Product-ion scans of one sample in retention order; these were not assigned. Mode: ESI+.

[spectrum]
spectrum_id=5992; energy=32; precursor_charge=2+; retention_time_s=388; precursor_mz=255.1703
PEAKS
- 246.6659 Th, 1069
- 246.1653 Th, 4030
- 237.6607 Th, 2313
- 237.1599 Th, 9999
- 228.1553 Th, 1091
- 224.1700 Th, 1843
- 223.1623 Th, 1016
- 215.6678 Th, 1072
- 215.1650 Th, 4140
- 188.1229 Th, 1152
- 181.1145 Th, 904
- 168.1258 Th, 2272
- 166.1296 Th, 825
- 114.1034 Th, 912

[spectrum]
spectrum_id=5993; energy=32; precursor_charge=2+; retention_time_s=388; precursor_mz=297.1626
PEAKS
- 315.1955 Th, 635
- 300.0623 Th, 357
- 299.0619 Th, 9999
- 283.0304 Th, 1930
- 281.0512 Th, 2218
- 279.1534 Th, 687
- 266.9922 Th, 404
- 265.0205 Th, 756
- 243.1086 Th, 1079
- 225.0987 Th, 871
- 156.0770 Th, 1462
- 110.0717 Th, 970
- 60.0445 Th, 475

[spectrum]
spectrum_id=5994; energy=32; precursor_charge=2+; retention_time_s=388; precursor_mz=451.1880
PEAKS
- 788.2824 Th, 1361
- 669.2291 Th, 602
- 483.1438 Th, 1693
- 451.1947 Th, 1802
- 368.1214 Th, 997
- 253.0913 Th, 1411
- 159.0917 Th, 798
- 130.0659 Th, 944
- 120.0655 Th, 1354
- 110.0714 Th, 4184
- 86.0965 Th, 9999
- 74.0600 Th, 512
- 70.0656 Th, 727
- 69.0704 Th, 720

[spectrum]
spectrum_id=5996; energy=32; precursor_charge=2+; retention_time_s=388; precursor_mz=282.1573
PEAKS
- 315.1943 Th, 4409
- 300.0626 Th, 6811
- 297.1841 Th, 5053
- 284.0291 Th, 1246
- 264.1502 Th, 3039
- 253.8827 Th, 1854
- 223.0944 Th, 7734
- 213.0976 Th, 9999
- 195.0875 Th, 5346
- 178.0619 Th, 1639
- 167.0926 Th, 2959
- 156.0770 Th, 8583
- 122.0717 Th, 2013
- 110.0715 Th, 6386

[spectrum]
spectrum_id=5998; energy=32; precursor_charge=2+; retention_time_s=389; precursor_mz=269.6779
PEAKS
- 463.3189 Th, 9999
- 436.3002 Th, 3610
- 418.2985 Th, 3629
- 237.6714 Th, 2960
- 160.8969 Th, 2469
- 156.0756 Th, 3309
- 110.0704 Th, 2458
- 102.9146 Th, 2281
- 61.0192 Th, 2233

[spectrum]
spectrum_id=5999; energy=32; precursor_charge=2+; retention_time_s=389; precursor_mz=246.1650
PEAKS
- 246.1690 Th, 3244
- 237.6634 Th, 1833
- 237.1599 Th, 5815
- 231.9697 Th, 3032
- 217.9543 Th, 5566
- 215.1658 Th, 2224
- 213.9590 Th, 3960
- 201.9230 Th, 2384
- 199.9429 Th, 3852
- 187.0967 Th, 1379
- 185.9285 Th, 1450
- 183.9124 Th, 9999
- 85.0285 Th, 2998
- 70.0653 Th, 2246

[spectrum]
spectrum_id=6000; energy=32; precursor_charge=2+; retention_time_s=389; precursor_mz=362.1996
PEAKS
- 362.2009 Th, 8495
- 353.6965 Th, 4216
- 353.1991 Th, 7255
- 347.8518 Th, 3674
- 344.1911 Th, 5820
- 335.6802 Th, 4140
- 335.1861 Th, 5727
- 147.0758 Th, 4255
- 130.0496 Th, 4108
- 110.0715 Th, 8842
- 102.0551 Th, 4304
- 92.8449 Th, 3591
- 84.0447 Th, 9999
- 60.0448 Th, 8344

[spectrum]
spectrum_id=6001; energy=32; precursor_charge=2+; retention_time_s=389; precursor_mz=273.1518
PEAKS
- 315.1951 Th, 3457
- 297.1851 Th, 6362
- 264.1477 Th, 3720
- 258.9009 Th, 7114
- 230.9079 Th, 1422
- 220.8849 Th, 1285
- 213.0975 Th, 9335
- 202.9097 Th, 3247
- 195.0873 Th, 5385
- 178.0615 Th, 2469
- 167.0924 Th, 3247
- 156.0769 Th, 9999
- 122.0722 Th, 1971
- 110.0713 Th, 6230

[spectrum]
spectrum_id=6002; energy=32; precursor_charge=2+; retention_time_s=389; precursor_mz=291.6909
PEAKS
- 481.3285 Th, 8197
- 463.3136 Th, 5942
- 436.3051 Th, 4487
- 282.6833 Th, 3330
- 277.9206 Th, 5248
- 273.6823 Th, 2527
- 261.8902 Th, 4929
- 234.9032 Th, 2595
- 220.8859 Th, 2512
- 219.8703 Th, 2954
- 218.8669 Th, 9999
- 208.8836 Th, 2430
- 84.0445 Th, 4357
- 74.0600 Th, 8505

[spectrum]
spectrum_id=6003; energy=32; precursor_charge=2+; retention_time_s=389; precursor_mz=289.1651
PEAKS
- 315.1943 Th, 3735
- 298.1894 Th, 1133
- 297.1859 Th, 2993
- 279.6559 Th, 2069
- 271.1518 Th, 2053
- 231.1416 Th, 1035
- 227.1161 Th, 5048
- 216.8752 Th, 1830
- 209.1005 Th, 2240
- 157.0812 Th, 1111
- 156.0773 Th, 9999
- 132.1036 Th, 932
- 110.0708 Th, 4436
- 86.0963 Th, 3100

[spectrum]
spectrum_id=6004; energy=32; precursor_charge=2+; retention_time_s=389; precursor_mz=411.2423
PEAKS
- 470.2414 Th, 3183
- 444.2883 Th, 1467
- 411.2391 Th, 3474
- 402.7356 Th, 4831
- 402.2367 Th, 9999
- 393.2296 Th, 1374
- 299.2031 Th, 1440
- 235.6229 Th, 2612
- 195.0856 Th, 2553
- 129.1024 Th, 4543
- 110.0715 Th, 3901
- 86.0963 Th, 1754
- 84.0812 Th, 7372
- 84.0447 Th, 1880

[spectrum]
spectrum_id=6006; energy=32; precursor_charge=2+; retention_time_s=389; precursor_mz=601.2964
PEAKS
- 601.3021 Th, 9999
- 201.1237 Th, 1418
- 185.1642 Th, 936
- 147.0766 Th, 1056
- 136.0759 Th, 2413
- 130.0495 Th, 1088
- 129.1024 Th, 3410
- 126.0550 Th, 980
- 110.0716 Th, 5864
- 102.0540 Th, 1018
- 101.0707 Th, 1468
- 86.0964 Th, 3571
- 84.0807 Th, 1980
- 84.0445 Th, 5039

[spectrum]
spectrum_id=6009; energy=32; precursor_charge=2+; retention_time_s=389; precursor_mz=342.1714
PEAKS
- 455.2253 Th, 2534
- 340.1972 Th, 691
- 269.1612 Th, 848
- 229.1182 Th, 886
- 202.1272 Th, 788
- 201.1235 Th, 9999
- 183.1134 Th, 926
- 157.0802 Th, 491
- 156.1020 Th, 774
- 156.0770 Th, 9052
- 141.1025 Th, 845
- 110.0715 Th, 4052
- 88.0395 Th, 745
- 86.0965 Th, 4751

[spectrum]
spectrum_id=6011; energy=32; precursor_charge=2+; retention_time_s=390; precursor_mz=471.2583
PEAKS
- 640.3720 Th, 1282
- 471.2592 Th, 9999
- 462.2958 Th, 5654
- 443.7169 Th, 1329
- 435.2044 Th, 1153
- 434.7083 Th, 2434
- 425.7059 Th, 1167
- 411.7057 Th, 2052
- 299.2017 Th, 1590
- 147.0768 Th, 2893
- 130.0500 Th, 3066
- 110.0715 Th, 9599
- 102.0551 Th, 2593
- 84.0445 Th, 9853

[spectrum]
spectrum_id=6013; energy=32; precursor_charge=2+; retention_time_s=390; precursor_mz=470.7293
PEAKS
- 640.3682 Th, 1307
- 462.2960 Th, 4592
- 443.7121 Th, 2217
- 435.2105 Th, 1444
- 434.7076 Th, 3379
- 425.7037 Th, 2110
- 411.7053 Th, 2685
- 299.2011 Th, 2214
- 147.0766 Th, 2490
- 130.0502 Th, 2394
- 110.0714 Th, 7592
- 106.0501 Th, 1449
- 102.0551 Th, 2627
- 84.0445 Th, 9999

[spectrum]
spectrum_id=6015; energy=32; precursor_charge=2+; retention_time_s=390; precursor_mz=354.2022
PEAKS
- 618.3511 Th, 4758
- 444.2897 Th, 5687
- 426.2739 Th, 3431
- 299.2038 Th, 2159
- 209.1042 Th, 2634
- 156.0775 Th, 4616
- 147.0766 Th, 3512
- 143.1189 Th, 4097
- 129.1025 Th, 4505
- 110.0711 Th, 9999
- 101.0715 Th, 5731
- 86.0966 Th, 4758
- 84.0812 Th, 4812
- 84.0446 Th, 6742

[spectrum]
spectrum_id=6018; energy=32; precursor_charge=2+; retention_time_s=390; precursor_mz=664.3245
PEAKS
- 1116.5372 Th, 669
- 1115.5547 Th, 1293
- 1088.5559 Th, 475
- 1087.5536 Th, 865
- 1016.4915 Th, 746
- 664.3247 Th, 9999
- 627.3058 Th, 491
- 626.8078 Th, 807
- 213.0984 Th, 3830
- 202.0825 Th, 625
- 159.0922 Th, 790
- 130.0665 Th, 485
- 129.1028 Th, 528
- 110.0716 Th, 7245

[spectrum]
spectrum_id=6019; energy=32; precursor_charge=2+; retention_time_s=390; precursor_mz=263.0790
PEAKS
- 120.0810 Th, 7738
- 116.0708 Th, 9999
- 70.0653 Th, 712

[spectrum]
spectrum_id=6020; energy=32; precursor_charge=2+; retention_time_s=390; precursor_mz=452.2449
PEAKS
- 527.2839 Th, 847
- 460.2820 Th, 2279
- 452.2444 Th, 9999
- 443.7430 Th, 2295
- 443.2423 Th, 4087
- 442.2678 Th, 1933
- 195.0877 Th, 870
- 134.0455 Th, 1410
- 129.1024 Th, 4553
- 110.0717 Th, 2452
- 88.0393 Th, 763
- 86.0961 Th, 801
- 84.0808 Th, 2695
- 70.0654 Th, 2212

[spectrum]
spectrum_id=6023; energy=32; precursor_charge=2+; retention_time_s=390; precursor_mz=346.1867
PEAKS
- 341.1943 Th, 4079
- 315.1954 Th, 2113
- 289.6439 Th, 1808
- 228.3401 Th, 1774
- 195.0880 Th, 2917
- 156.0803 Th, 2169
- 140.6441 Th, 1577
- 126.1204 Th, 1562
- 110.0718 Th, 9999
- 96.6980 Th, 1723
- 86.0963 Th, 2152
- 84.0447 Th, 2047
- 67.9411 Th, 1446

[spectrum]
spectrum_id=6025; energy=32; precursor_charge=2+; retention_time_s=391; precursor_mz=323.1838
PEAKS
- 323.1863 Th, 4301
- 314.6798 Th, 2888
- 314.1786 Th, 7465
- 305.6754 Th, 1705
- 305.1740 Th, 5624
- 296.6686 Th, 1068
- 296.1683 Th, 2837
- 293.1379 Th, 972
- 282.6733 Th, 1188
- 282.1706 Th, 3652
- 275.1256 Th, 4296
- 202.1086 Th, 1247
- 156.0769 Th, 5805
- 110.0713 Th, 9999

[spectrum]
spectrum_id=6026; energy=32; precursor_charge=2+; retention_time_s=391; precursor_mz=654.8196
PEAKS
- 654.8206 Th, 9999
- 597.2991 Th, 1709
- 559.2839 Th, 837
- 558.7867 Th, 1051
- 460.2776 Th, 1472
- 201.1239 Th, 796
- 187.1085 Th, 843
- 185.1648 Th, 705
- 147.0761 Th, 633
- 136.0759 Th, 738
- 129.1016 Th, 1420
- 126.0550 Th, 760
- 110.0714 Th, 4401
- 101.0708 Th, 1410

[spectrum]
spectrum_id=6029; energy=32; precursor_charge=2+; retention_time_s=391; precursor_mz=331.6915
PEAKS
- 529.2931 Th, 2057
- 331.6927 Th, 7245
- 322.6866 Th, 3881
- 315.1945 Th, 2458
- 313.6784 Th, 2707
- 312.1764 Th, 8837
- 310.1512 Th, 1711
- 297.1831 Th, 1903
- 213.0982 Th, 4121
- 175.1183 Th, 3125
- 156.5937 Th, 3769
- 110.0717 Th, 8129
- 72.0809 Th, 5468
- 70.0654 Th, 9999

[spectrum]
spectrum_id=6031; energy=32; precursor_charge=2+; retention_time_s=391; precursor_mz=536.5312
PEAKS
- 752.3657 Th, 1368
- 679.3401 Th, 1384
- 678.8353 Th, 3149
- 669.8289 Th, 958
- 614.3126 Th, 856
- 136.0751 Th, 2729
- 129.1025 Th, 4455
- 120.0809 Th, 9999
- 110.0712 Th, 6742
- 106.0496 Th, 2849
- 102.0554 Th, 1247
- 86.0965 Th, 3342
- 84.0808 Th, 3464
- 84.0444 Th, 2910

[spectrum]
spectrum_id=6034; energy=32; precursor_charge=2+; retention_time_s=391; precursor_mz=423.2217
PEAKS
- 632.3412 Th, 783
- 631.3408 Th, 3625
- 532.2725 Th, 2059
- 403.2299 Th, 2435
- 316.1739 Th, 769
- 287.1345 Th, 801
- 274.1871 Th, 641
- 229.1183 Th, 996
- 215.1029 Th, 2717
- 201.1237 Th, 1035
- 188.1105 Th, 595
- 187.1079 Th, 9999
- 141.1023 Th, 923
- 72.0809 Th, 5688

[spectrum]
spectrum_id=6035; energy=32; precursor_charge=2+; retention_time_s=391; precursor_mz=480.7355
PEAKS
- 747.3675 Th, 778
- 746.3701 Th, 3067
- 647.3002 Th, 2706
- 532.2733 Th, 3628
- 436.3021 Th, 755
- 435.2937 Th, 7280
- 351.2358 Th, 854
- 239.1506 Th, 754
- 238.1620 Th, 795
- 237.1605 Th, 742
- 215.1030 Th, 3721
- 187.1080 Th, 9999
- 141.1024 Th, 772
- 72.0809 Th, 5279

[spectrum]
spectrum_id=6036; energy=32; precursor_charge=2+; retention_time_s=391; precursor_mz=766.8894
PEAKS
- 964.4520 Th, 262
- 766.8856 Th, 9999
- 758.3712 Th, 678
- 757.8862 Th, 1035
- 714.3676 Th, 479
- 700.3578 Th, 297
- 677.3354 Th, 298
- 677.0836 Th, 367
- 640.8341 Th, 550
- 566.2501 Th, 267
- 222.1244 Th, 235
- 129.1024 Th, 1708
- 120.0810 Th, 1095
- 110.0717 Th, 752

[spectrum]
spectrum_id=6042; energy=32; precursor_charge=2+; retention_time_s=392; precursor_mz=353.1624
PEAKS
- 454.0907 Th, 1169
- 353.1588 Th, 9999
- 291.7440 Th, 1251
- 201.1238 Th, 1560
- 156.0769 Th, 3684
- 110.0712 Th, 2556
- 101.0699 Th, 1128
- 86.0962 Th, 1323
- 52.1595 Th, 1166

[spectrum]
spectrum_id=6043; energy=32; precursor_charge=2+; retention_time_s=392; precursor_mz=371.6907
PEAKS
- 625.2936 Th, 724
- 510.2639 Th, 675
- 337.1866 Th, 986
- 238.1180 Th, 2632
- 233.1181 Th, 1174
- 139.0877 Th, 818
- 129.1024 Th, 973
- 118.0865 Th, 4253
- 101.0710 Th, 1378
- 88.0394 Th, 2444
- 84.0809 Th, 1107
- 84.0446 Th, 2702
- 72.0809 Th, 9999
- 70.0291 Th, 796

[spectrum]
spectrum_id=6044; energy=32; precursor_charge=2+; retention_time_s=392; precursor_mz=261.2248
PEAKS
- 393.3139 Th, 2480
- 302.7664 Th, 1519
- 261.2263 Th, 5507
- 253.2163 Th, 2052
- 252.7125 Th, 9999
- 252.2077 Th, 1280
- 243.1400 Th, 1984
- 203.1070 Th, 4444
- 201.0444 Th, 1258
- 185.0936 Th, 1430
- 143.0856 Th, 2312
- 112.1123 Th, 2894
- 84.0810 Th, 1838
- 58.0652 Th, 1579

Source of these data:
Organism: Homo sapiens
Acquired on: Thermo Q Exactive HF-X Orbitrap
Material: seminal plasma
Clinical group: normal semen quality
Birth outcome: Live birth
Sample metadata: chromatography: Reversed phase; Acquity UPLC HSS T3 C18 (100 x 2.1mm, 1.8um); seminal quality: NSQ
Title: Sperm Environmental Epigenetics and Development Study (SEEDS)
